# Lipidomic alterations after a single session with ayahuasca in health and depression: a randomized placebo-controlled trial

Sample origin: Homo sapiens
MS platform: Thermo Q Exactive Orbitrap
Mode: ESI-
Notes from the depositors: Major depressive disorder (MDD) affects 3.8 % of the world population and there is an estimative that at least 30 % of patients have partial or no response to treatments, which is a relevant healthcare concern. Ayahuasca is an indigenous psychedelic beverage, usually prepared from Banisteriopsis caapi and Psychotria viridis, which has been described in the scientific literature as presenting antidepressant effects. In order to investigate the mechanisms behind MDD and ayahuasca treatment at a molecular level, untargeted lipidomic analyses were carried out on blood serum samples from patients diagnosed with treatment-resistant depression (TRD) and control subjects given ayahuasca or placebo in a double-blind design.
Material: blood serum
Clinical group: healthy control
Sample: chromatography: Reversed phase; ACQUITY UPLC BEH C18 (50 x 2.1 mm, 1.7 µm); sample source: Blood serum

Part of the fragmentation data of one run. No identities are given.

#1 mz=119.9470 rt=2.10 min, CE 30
119.947 2
118.041 2
93.035 6
61.988 100
59.014 17

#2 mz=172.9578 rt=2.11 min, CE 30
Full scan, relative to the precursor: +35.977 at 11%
172.958 13
171.139 2
156.943 2
155.947 11
154.947 100
76.970 3

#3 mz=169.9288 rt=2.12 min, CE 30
169.929 1
167.932 1
153.092 4
153.007 2
150.989 2
127.113 3
126.101 1
125.097 11
111.081 2
89.025 3
84.951 70
82.954 70
63.993 1
61.988 100

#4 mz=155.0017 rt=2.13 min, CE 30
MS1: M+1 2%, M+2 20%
94.981 2
60.017 2
59.014 100

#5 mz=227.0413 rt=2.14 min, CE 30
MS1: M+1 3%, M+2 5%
167.020 3
60.017 2
59.014 100

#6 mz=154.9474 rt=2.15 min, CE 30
154.947 51
111.082 1
94.981 2
83.050 1
73.029 1
60.017 3
59.014 100

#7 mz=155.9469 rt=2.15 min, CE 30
155.947 3
113.061 1
60.017 1
59.014 100

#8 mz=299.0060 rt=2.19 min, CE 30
297.276 2
297.244 9
297.153 10
254.906 2
239.059 5
232.924 6
218.006 4
217.003 55
174.993 15
149.009 2
82.954 3
61.988 3
60.017 3
59.014 100

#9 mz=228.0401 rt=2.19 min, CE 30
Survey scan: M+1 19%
167.020 4
60.017 3
59.014 100

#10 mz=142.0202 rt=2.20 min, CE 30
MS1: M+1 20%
60.017 3
59.014 100

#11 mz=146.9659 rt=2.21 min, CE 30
146.966 1
61.988 100

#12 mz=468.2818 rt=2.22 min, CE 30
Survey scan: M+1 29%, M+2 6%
407.285 4
406.288 5
389.253 3
370.868 8
292.892 3
141.017 2
61.988 100
60.017 2
59.014 39
